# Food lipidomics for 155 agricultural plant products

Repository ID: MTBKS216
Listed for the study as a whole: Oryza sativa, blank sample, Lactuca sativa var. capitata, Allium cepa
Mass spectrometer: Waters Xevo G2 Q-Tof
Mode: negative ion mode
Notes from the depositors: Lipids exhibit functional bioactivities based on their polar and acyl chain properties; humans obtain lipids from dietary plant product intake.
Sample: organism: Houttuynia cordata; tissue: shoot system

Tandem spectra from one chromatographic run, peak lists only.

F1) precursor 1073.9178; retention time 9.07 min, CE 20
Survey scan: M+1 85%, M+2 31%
|Mass|int|
|:-:|:-:|
|531.4460|723|
|532.4414|228|
|533.4459|36|
|559.4718|999|
|560.4785|274|
|561.4935|35|
|1073.9076|449|

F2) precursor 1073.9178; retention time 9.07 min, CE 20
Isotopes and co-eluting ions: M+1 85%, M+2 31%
|Mass|int|
|:-:|:-:|
|531.4431|456|
|532.4486|126|
|559.4676|999|
|560.4770|331|
|561.4745|67|
|1073.9152|421|

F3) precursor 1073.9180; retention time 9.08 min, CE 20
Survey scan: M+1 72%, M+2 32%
|Mass|int|
|:-:|:-:|
|531.4415|526|
|532.4222|31|
|532.4606|124|
|559.4760|999|
|560.4762|416|
|561.4836|36|
|1073.9189|486|

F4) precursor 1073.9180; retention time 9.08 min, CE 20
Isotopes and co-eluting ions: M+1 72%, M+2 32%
|Mass|int|
|:-:|:-:|
|531.4409|338|
|532.4490|148|
|533.4411|30|
|559.4730|999|
|559.5919|34|
|560.4813|397|
|561.4800|48|
|1073.9078|521|

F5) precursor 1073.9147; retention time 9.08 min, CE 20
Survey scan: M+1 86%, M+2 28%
|Mass|int|
|:-:|:-:|
|531.4423|238|
|532.4396|61|
|559.4738|999|
|560.4741|300|
|561.4889|61|
|1073.9146|371|

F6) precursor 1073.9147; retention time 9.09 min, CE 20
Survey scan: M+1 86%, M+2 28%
|Mass|int|
|:-:|:-:|
|531.4384|217|
|532.4521|67|
|559.4742|999|
|560.4783|395|
|561.4775|63|
|1073.9213|450|

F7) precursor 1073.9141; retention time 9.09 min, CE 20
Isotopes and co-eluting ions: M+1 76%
|Mass|int|
|:-:|:-:|
|531.4405|248|
|532.4498|34|
|559.4741|999|
|560.4771|322|
|561.4827|50|
|1073.9075|352|

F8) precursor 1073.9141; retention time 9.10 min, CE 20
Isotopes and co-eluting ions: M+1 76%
|Mass|int|
|:-:|:-:|
|531.4420|147|
|532.4489|54|
|559.4733|999|
|560.4781|296|
|561.4843|40|
|1073.9108|383|

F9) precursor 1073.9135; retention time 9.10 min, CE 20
|Mass|int|
|:-:|:-:|
|531.4420|111|
|532.4466|53|
|559.4739|999|
|559.6784|39|
|560.4775|424|
|561.4803|47|
|1073.9113|402|

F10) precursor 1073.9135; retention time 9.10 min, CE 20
|Mass|int|
|:-:|:-:|
|531.4431|114|
|532.4488|35|
|559.4732|999|
|560.4764|368|
|561.4768|65|
|587.5069|44|
|1073.9158|376|

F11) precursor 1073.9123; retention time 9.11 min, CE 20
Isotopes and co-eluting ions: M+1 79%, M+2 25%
|Mass|int|
|:-:|:-:|
|531.4460|109|
|559.4748|999|
|560.4802|418|
|561.4735|35|
|1073.9158|302|

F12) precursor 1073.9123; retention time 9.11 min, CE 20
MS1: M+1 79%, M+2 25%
|Mass|int|
|:-:|:-:|
|531.4480|76|
|532.4554|42|
|559.4749|999|
|559.5817|30|
|560.4748|369|
|561.4807|54|
|587.5016|31|
|1073.9150|336|

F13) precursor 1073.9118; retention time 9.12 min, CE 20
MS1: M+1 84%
|Mass|int|
|:-:|:-:|
|531.4426|68|
|532.4356|41|
|559.4744|999|
|559.6311|54|
|560.4784|328|
|561.4787|52|
|587.5043|56|
|1073.9139|370|

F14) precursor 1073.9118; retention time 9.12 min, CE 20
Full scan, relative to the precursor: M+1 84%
|Mass|int|
|:-:|:-:|
|531.4453|78|
|559.4748|999|
|560.4797|356|
|561.4890|52|
|587.5009|66|
|1073.9125|406|

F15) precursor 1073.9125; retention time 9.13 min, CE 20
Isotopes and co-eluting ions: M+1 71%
|Mass|int|
|:-:|:-:|
|531.4400|88|
|532.4324|34|
|559.4738|999|
|560.4791|426|
|561.4857|66|
|587.5131|66|
|1073.9132|341|

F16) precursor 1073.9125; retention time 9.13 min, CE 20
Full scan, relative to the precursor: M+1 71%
|Mass|int|
|:-:|:-:|
|531.4482|80|
|559.4722|999|
|560.4796|329|
|561.4808|48|
|587.5085|48|
|588.5104|36|
|1073.9067|354|

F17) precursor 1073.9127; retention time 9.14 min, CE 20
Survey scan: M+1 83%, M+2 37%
|Mass|int|
|:-:|:-:|
|531.4355|93|
|532.4467|38|
|559.4724|999|
|560.4807|361|
|561.4744|43|
|587.5080|71|
|1073.9160|338|

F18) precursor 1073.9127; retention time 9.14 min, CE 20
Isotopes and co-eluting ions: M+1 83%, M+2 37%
|Mass|int|
|:-:|:-:|
|531.4490|61|
|559.4736|999|
|560.4781|381|
|561.4820|68|
|587.5040|95|
|588.5093|31|
|1073.9138|393|

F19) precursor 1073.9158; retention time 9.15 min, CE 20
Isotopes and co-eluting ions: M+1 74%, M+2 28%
|Mass|int|
|:-:|:-:|
|531.4442|57|
|559.4749|999|
|560.4810|358|
|561.4832|40|
|587.5055|68|
|1073.9132|337|

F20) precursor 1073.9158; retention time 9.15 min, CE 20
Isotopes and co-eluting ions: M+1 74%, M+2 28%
|Mass|int|
|:-:|:-:|
|531.4485|75|
|559.4731|999|
|560.4771|364|
|561.4835|45|
|587.5062|124|
|588.5019|48|
|1073.9110|399|

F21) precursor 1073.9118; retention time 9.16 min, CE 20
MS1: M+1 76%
|Mass|int|
|:-:|:-:|
|531.4340|47|
|559.4747|999|
|559.6891|49|
|560.4727|358|
|561.4728|62|
|587.5030|153|
|588.5010|38|
|1073.9122|465|

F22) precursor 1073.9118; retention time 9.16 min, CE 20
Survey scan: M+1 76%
|Mass|int|
|:-:|:-:|
|531.4435|74|
|559.4726|999|
|560.4744|355|
|561.4867|36|
|587.5084|107|
|588.5159|70|
|1073.9127|326|

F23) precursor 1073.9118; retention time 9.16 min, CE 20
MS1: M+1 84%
|Mass|int|
|:-:|:-:|
|559.4715|999|
|560.4773|370|
|561.4768|55|
|587.5094|73|
|588.5096|41|
|1073.9126|311|

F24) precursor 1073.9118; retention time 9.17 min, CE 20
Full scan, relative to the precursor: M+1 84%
|Mass|int|
|:-:|:-:|
|531.4374|50|
|532.3301|41|
|559.4736|999|
|560.4779|292|
|561.4781|40|
|587.5016|115|
|588.5128|37|
|1073.9121|327|

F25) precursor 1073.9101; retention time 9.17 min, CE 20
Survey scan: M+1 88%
|Mass|int|
|:-:|:-:|
|559.4725|999|
|560.4739|322|
|561.5029|36|
|587.5025|99|
|588.5062|59|
|1073.9031|355|

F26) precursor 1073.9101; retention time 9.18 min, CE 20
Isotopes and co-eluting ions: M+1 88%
|Mass|int|
|:-:|:-:|
|531.4502|51|
|559.4739|999|
|560.4787|376|
|561.4767|89|
|587.5128|149|
|588.5086|37|
|1073.9128|391|

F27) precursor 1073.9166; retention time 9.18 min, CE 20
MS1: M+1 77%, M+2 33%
|Mass|int|
|:-:|:-:|
|532.4509|45|
|559.4719|999|
|560.4767|338|
|561.4589|33|
|587.5034|78|
|588.5026|48|
|1073.9175|404|

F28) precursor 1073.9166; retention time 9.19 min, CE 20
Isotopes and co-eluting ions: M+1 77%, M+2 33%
|Mass|int|
|:-:|:-:|
|531.4443|40|
|559.4750|999|
|560.4785|381|
|561.4764|77|
|587.5032|84|
|588.5207|32|
|1073.9164|383|

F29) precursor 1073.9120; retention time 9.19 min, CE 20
|Mass|int|
|:-:|:-:|
|532.4456|63|
|559.4708|999|
|560.4770|355|
|561.4931|103|
|566.0240|34|
|587.4995|106|
|1073.9127|385|

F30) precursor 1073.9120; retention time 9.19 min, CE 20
|Mass|int|
|:-:|:-:|
|531.4233|33|
|559.4713|999|
|560.4703|336|
|587.4915|120|
|1073.9076|353|

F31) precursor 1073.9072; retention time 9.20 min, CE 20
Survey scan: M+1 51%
|Mass|int|
|:-:|:-:|
|531.4443|46|
|559.4721|999|
|559.7079|67|
|560.4761|404|
|561.4819|81|
|561.6390|100|
|587.4980|196|
|588.4842|41|
|588.5167|31|
|588.9918|32|
|951.8804|95|
|1073.9042|329|

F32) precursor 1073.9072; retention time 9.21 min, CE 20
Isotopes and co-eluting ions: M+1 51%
|Mass|int|
|:-:|:-:|
|274.2424|32|
|559.4707|999|
|560.4731|445|
|561.4911|97|
|587.5093|201|
|588.5014|94|
|588.5340|85|
|986.9487|46|
|1073.9187|288|

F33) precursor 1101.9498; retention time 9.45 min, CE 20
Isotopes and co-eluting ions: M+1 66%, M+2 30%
|Mass|int|
|:-:|:-:|
|125.0241|59|
|559.4681|999|
|560.4794|268|
|561.4827|44|
|587.5012|144|
|588.5079|52|
|1101.9440|317|

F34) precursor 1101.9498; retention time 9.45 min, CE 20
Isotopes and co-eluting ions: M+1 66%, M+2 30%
|Mass|int|
|:-:|:-:|
|559.4756|999|
|560.4744|521|
|561.4728|43|
|587.5002|105|
|588.5262|44|
|1101.9399|416|

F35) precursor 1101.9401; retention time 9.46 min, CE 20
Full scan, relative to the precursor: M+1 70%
|Mass|int|
|:-:|:-:|
|559.4742|999|
|560.4798|263|
|587.5009|112|
|588.5065|83|
|1101.9426|459|

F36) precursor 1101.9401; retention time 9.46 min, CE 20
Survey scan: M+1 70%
|Mass|int|
|:-:|:-:|
|559.4738|999|
|559.5806|44|
|560.4786|458|
|561.4824|39|
|587.5044|289|
|588.4768|63|
|588.5092|89|
|594.3475|31|
|1101.9459|672|

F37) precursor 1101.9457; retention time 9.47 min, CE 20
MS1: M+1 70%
|Mass|int|
|:-:|:-:|
|559.4719|999|
|559.5876|40|
|560.4813|401|
|561.4735|53|
|587.5059|362|
|588.5024|126|
|1101.9465|555|

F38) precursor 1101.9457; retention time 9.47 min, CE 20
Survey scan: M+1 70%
|Mass|int|
|:-:|:-:|
|559.4722|999|
|560.4714|409|
|561.4875|45|
|561.5891|40|
|587.5024|259|
|588.5078|142|
|1101.9449|530|

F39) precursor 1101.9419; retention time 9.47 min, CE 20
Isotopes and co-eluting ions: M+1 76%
|Mass|int|
|:-:|:-:|
|559.4726|999|
|560.4802|281|
|560.5571|39|
|561.4706|32|
|587.4985|321|
|588.5050|145|
|1101.9464|316|

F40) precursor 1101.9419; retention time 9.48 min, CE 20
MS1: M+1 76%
|Mass|int|
|:-:|:-:|
|272.9483|33|
|559.4747|999|
|560.4754|374|
|561.4879|45|
|587.5054|480|
|587.6572|31|
|588.5109|141|
|1101.9371|479|

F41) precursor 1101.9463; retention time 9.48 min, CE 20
|Mass|int|
|:-:|:-:|
|559.4750|999|
|560.4818|255|
|587.5076|531|
|588.5108|155|
|1101.9414|553|

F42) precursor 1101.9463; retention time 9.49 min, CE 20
|Mass|int|
|:-:|:-:|
|559.4757|999|
|560.4761|317|
|561.4755|32|
|570.3075|39|
|587.5073|544|
|588.5138|214|
|1101.9501|553|

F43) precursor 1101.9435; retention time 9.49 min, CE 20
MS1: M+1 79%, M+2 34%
|Mass|int|
|:-:|:-:|
|541.4649|47|
|559.4734|999|
|560.4757|303|
|561.4828|61|
|587.5036|695|
|588.5093|225|
|589.5079|35|
|1101.9475|508|

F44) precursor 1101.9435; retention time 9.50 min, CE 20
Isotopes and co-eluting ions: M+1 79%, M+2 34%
|Mass|int|
|:-:|:-:|
|559.4744|923|
|560.4756|371|
|561.4752|71|
|587.5066|999|
|588.5083|268|
|589.5093|69|
|1101.9407|707|

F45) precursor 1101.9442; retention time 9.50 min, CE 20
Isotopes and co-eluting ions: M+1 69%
|Mass|int|
|:-:|:-:|
|559.4761|999|
|560.4800|296|
|587.5067|935|
|588.1301|42|
|588.5067|278|
|1101.9453|567|

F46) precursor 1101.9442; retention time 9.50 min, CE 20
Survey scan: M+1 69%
|Mass|int|
|:-:|:-:|
|320.0710|35|
|559.4700|723|
|560.4827|292|
|561.4882|64|
|587.5035|999|
|588.5083|256|
|1101.9363|537|

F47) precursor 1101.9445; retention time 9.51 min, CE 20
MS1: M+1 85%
|Mass|int|
|:-:|:-:|
|559.4752|874|
|560.4795|340|
|587.5056|999|
|587.6220|35|
|587.7891|39|
|588.5067|411|
|1101.9396|656|

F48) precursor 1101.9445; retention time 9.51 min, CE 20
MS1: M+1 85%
|Mass|int|
|:-:|:-:|
|559.4745|822|
|560.4780|234|
|561.4891|52|
|574.2123|69|
|587.5052|999|
|587.9193|53|
|588.5096|262|
|588.6453|34|
|589.5105|42|
|1101.9515|617|

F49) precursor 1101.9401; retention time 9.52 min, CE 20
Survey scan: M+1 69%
|Mass|int|
|:-:|:-:|
|559.4753|823|
|560.4798|255|
|561.4885|54|
|587.5060|999|
|588.5145|395|
|588.6328|40|
|589.5261|34|
|1101.9430|625|

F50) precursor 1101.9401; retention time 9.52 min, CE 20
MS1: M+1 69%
|Mass|int|
|:-:|:-:|
|559.4698|912|
|560.4436|100|
|560.4838|338|
|561.4771|45|
|587.5035|972|
|588.5098|520|
|589.4996|54|
|1083.3624|35|
|1101.9443|999|

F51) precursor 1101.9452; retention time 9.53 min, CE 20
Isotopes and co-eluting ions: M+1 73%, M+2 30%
|Mass|int|
|:-:|:-:|
|559.4712|765|
|560.4711|228|
|561.4857|45|
|587.5077|999|
|587.7972|70|
|588.5089|410|
|589.5278|63|
|1101.9438|573|

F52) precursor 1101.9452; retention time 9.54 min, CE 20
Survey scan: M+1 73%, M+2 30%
|Mass|int|
|:-:|:-:|
|559.4753|501|
|560.4753|196|
|587.4138|37|
|587.5041|999|
|588.5046|379|
|1101.9436|802|
